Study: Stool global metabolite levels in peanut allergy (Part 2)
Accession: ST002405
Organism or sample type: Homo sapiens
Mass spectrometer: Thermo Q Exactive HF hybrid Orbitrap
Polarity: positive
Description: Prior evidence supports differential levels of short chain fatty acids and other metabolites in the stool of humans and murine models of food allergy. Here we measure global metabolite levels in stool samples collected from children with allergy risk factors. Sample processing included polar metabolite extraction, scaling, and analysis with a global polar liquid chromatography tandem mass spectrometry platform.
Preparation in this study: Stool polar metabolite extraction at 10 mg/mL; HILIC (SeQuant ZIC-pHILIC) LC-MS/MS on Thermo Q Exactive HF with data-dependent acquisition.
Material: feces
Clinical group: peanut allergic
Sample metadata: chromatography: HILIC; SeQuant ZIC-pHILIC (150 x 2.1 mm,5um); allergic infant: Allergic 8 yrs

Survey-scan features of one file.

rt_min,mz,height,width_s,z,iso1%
3.10,498.3829,1.5e5,13,-,-
3.10,524.3988,1.4e5,22,1,35
3.10,91.0549,1.4e5,27,-,-
3.10,265.1441,1.3e5,14,-,-
3.10,207.1386,1.3e5,20,-,-
3.10,259.1442,1.2e5,10,-,-
3.10,521.3477,1.2e5,13,-,-
3.13,237.1853,5.5e5,13,-,-
3.13,175.1122,2.0e5,20,-,-
3.13,243.1279,1.9e5,12,-,-
3.13,267.1590,1.9e5,24,-,-
3.13,286.2024,1.5e5,11,-,-
3.13,249.1495,1.4e5,14,-,-
3.13,849.0157,1.3e5,24,-,-
3.13,601.0390,1.2e5,29,-,-
3.13,253.1796,1.2e5,49,-,-
3.15,199.1809,5.8e5,12,-,-
3.15,492.2580,4.0e5,18,1,36
3.15,250.1442,3.5e5,14,-,-
3.15,267.1961,1.3e5,27,-,-
3.15,481.3554,1.3e5,23,-,-
3.15,286.2004,1.3e5,11,-,-
3.15,275.1757,1.3e5,17,-,-
3.15,369.1339,1.3e5,19,-,-
3.15,805.4900,1.2e5,16,-,-
3.18,694.9239,4.9e5,24,2,49
3.18,119.0860,4.8e5,24,-,-
3.18,492.2621,4.6e5,13,1,32
3.18,760.4613,4.4e5,24,1,38
3.18,512.9860,2.9e5,24,3,83
3.18,203.1217,2.6e5,12,-,-
3.18,542.6690,2.5e5,29,-,-
3.18,209.1540,2.3e5,19,-,-
3.18,443.2754,2.1e5,19,-,-
3.18,505.3554,2.1e5,26,-,-
3.18,507.3718,2.0e5,14,-,-
3.18,586.3620,2.0e5,28,3,72
3.18,470.3458,1.9e5,24,-,-
3.18,179.1435,1.8e5,16,-,-
3.18,311.2210,1.4e5,27,-,-
3.18,249.1483,1.4e5,23,-,-
3.18,463.3403,1.2e5,22,-,-
3.18,521.3503,1.2e5,16,-,-
3.21,409.3127,6.3e5,16,-,-
3.21,187.1267,6.3e5,10,-,-
3.21,738.4490,5.8e5,24,2,77
3.21,229.1373,4.1e5,14,-,-
3.21,784.4915,3.8e5,17,1,44
3.21,377.2324,3.8e5,17,-,-
3.21,421.2608,3.7e5,21,2,34
3.21,716.9364,3.7e5,18,2,50
3.21,542.3394,3.6e5,14,3,57
3.21,465.2840,3.2e5,19,-,-
3.21,443.2707,2.9e5,19,-,-
3.21,557.0143,2.9e5,17,3,67
3.21,398.2768,2.6e5,14,-,-
3.21,468.3351,2.6e5,22,1,43
3.21,445.2918,2.5e5,21,2,47
3.21,178.0357,2.4e5,20,-,-
3.21,505.3515,2.3e5,31,-,-
3.21,498.6429,2.3e5,21,3,46
3.21,423.7753,2.2e5,15,-,-
3.21,470.3506,2.1e5,20,-,-
3.21,663.3042,1.9e5,14,-,-
3.21,571.6888,1.9e5,26,3,83
3.21,444.3305,1.8e5,26,-,-
3.21,538.3777,1.7e5,28,-,-
3.21,270.2062,1.7e5,15,-,-
3.21,540.3932,1.7e5,23,-,-
3.21,319.1652,1.6e5,11,-,-
3.21,421.7597,1.5e5,14,-,-
3.21,601.3727,1.5e5,16,-,-
3.21,269.1744,1.4e5,38,-,-
3.21,542.4033,1.3e5,23,-,-
3.21,471.3495,1.3e5,22,-,-
3.21,277.2172,1.2e5,14,-,-
3.21,435.3126,1.2e5,32,-,-
3.21,428.2531,1.2e5,21,-,-
3.23,194.1179,6.6e5,13,-,-
3.23,606.3673,5.9e5,25,2,61
3.23,423.2735,5.9e5,25,2,26
3.23,497.3492,5.8e5,14,1,22
3.23,650.8969,5.2e5,23,-,-
3.23,239.1644,5.0e5,40,-,-
3.23,512.3567,4.0e5,23,1,36
3.23,514.3725,3.7e5,25,-,-
3.23,399.2462,3.6e5,19,2,50
3.23,540.3329,3.4e5,20,2,48
3.23,401.7630,3.0e5,17,2,46
3.23,804.4890,2.8e5,20,2,78
3.23,477.3230,2.6e5,14,-,-
3.23,527.6645,2.5e5,23,3,129
3.23,828.5153,2.5e5,22,1,43
3.23,398.2735,2.4e5,10,-,-
3.23,780.4604,2.4e5,19,-,-
3.23,195.1384,2.4e5,40,-,-
3.23,525.3811,2.4e5,24,-,-
3.23,468.3310,2.3e5,26,1,47
3.23,498.3140,2.3e5,16,3,72
3.23,507.3667,2.3e5,23,-,-
3.23,499.3654,2.3e5,21,-,-
3.23,293.2124,1.9e5,31,-,-
3.23,295.1333,1.6e5,16,-,-
3.23,824.4860,1.6e5,19,-,-
3.23,409.2936,1.5e5,25,-,-
3.23,435.3091,1.5e5,16,-,-
3.23,249.1845,1.5e5,48,-,-
3.23,420.2267,1.4e5,23,-,-
3.23,355.2203,1.4e5,13,-,-
3.23,539.3574,1.4e5,32,-,-
3.23,147.1174,1.3e5,13,-,-
3.23,433.2950,1.3e5,38,-,-
3.23,156.0740,1.3e5,15,-,-
3.23,265.1800,1.2e5,45,-,-
3.23,872.5411,1.2e5,15,-,-
3.23,381.1748,1.2e5,45,-,-
3.23,509.3874,1.2e5,27,-,-
3.27,606.3728,6.2e5,23,2,58
3.27,321.2182,5.9e5,11,1,21
3.27,392.2872,5.7e5,17,-,-
3.27,497.3469,5.5e5,21,1,23
3.27,197.1175,5.1e5,13,-,-
3.27,584.3551,4.9e5,21,2,55
3.27,648.3817,4.9e5,14,1,37
3.27,562.3462,4.3e5,16,1,27
3.27,625.3582,4.0e5,18,1,37
3.27,221.1539,4.0e5,42,-,-
3.27,606.8692,3.8e5,25,2,52
3.27,736.4326,3.8e5,14,1,35
3.27,760.9631,3.6e5,24,2,47
3.27,512.3616,3.4e5,26,1,42
3.27,716.9405,3.2e5,16,2,70
3.27,527.6600,2.8e5,23,3,116
3.27,335.2224,2.7e5,19,-,-
3.27,525.3764,2.6e5,19,-,-
3.27,540.3892,2.5e5,29,-,-
3.27,445.2866,2.5e5,23,2,47
3.27,465.2878,2.1e5,26,-,-
3.27,826.5009,2.1e5,23,2,79
3.27,483.6383,2.0e5,21,-,-
3.27,373.2736,1.9e5,19,-,-
3.27,496.3617,1.9e5,28,-,-
3.27,444.3345,1.8e5,24,-,-
3.27,427.3051,1.8e5,23,-,-
3.27,496.3023,1.8e5,14,-,-
3.27,541.3732,1.8e5,25,-,-
3.27,503.3353,1.7e5,28,-,-
3.27,526.3377,1.7e5,28,-,-
3.27,543.0029,1.7e5,27,-,-
3.27,605.3560,1.6e5,11,-,-
3.27,466.3192,1.5e5,43,-,-
3.27,462.2962,1.5e5,11,-,-
3.27,397.2108,1.5e5,27,-,-
3.27,556.3822,1.4e5,24,-,-
3.27,761.4696,1.4e5,14,-,-
3.27,309.2068,1.4e5,28,-,-
3.27,466.3519,1.4e5,16,-,-
3.27,372.2599,1.3e5,11,-,-
3.27,554.3733,1.3e5,22,-,-
3.27,355.1862,1.3e5,18,-,-
3.27,355.2625,1.3e5,14,-,-
3.27,309.1123,1.3e5,9,-,-
3.29,321.2170,5.7e5,13,1,22
3.29,560.3305,5.2e5,14,-,-
3.29,692.4065,4.7e5,17,1,35
3.29,498.3086,2.8e5,19,3,60
3.29,518.3157,2.5e5,18,-,-
3.29,143.1071,2.5e5,36,-,-
3.29,510.3465,2.0e5,16,-,-
3.29,496.3670,2.0e5,33,-,-
3.29,481.3503,1.8e5,27,-,-
3.29,489.3603,1.7e5,28,-,-
3.29,380.2515,1.7e5,21,-,-
3.29,278.1749,1.6e5,14,-,-
3.29,461.3280,1.6e5,24,-,-
3.29,407.2779,1.4e5,34,-,-
3.29,848.5130,1.3e5,28,-,-
3.29,503.3403,1.3e5,33,-,-
3.29,519.3328,1.3e5,30,-,-
3.29,288.2162,1.3e5,16,-,-
3.29,494.3511,1.3e5,32,-,-
3.29,483.9666,1.2e5,27,3,53
3.29,224.1283,1.2e5,42,-,-
3.29,556.3880,1.2e5,40,-,-
3.29,468.3683,1.2e5,13,-,-
3.29,466.3149,1.2e5,31,-,-
3.29,498.3476,1.2e5,21,-,-
3.32,604.3533,6.3e5,12,1,24
3.32,314.1601,4.9e5,15,-,-
3.32,598.3707,4.8e5,15,1,36
3.32,584.3594,4.5e5,19,-,-
3.32,516.3013,4.0e5,13,-,-
3.32,340.2339,3.3e5,9,-,-
3.32,422.3101,3.3e5,12,-,-
3.32,523.3643,3.2e5,27,-,-
3.32,442.3151,2.7e5,20,1,43
3.32,538.3719,2.4e5,11,-,-
3.32,484.3303,1.9e5,11,-,-
3.32,215.0965,1.7e5,13,-,-
3.32,494.2913,1.7e5,16,-,-
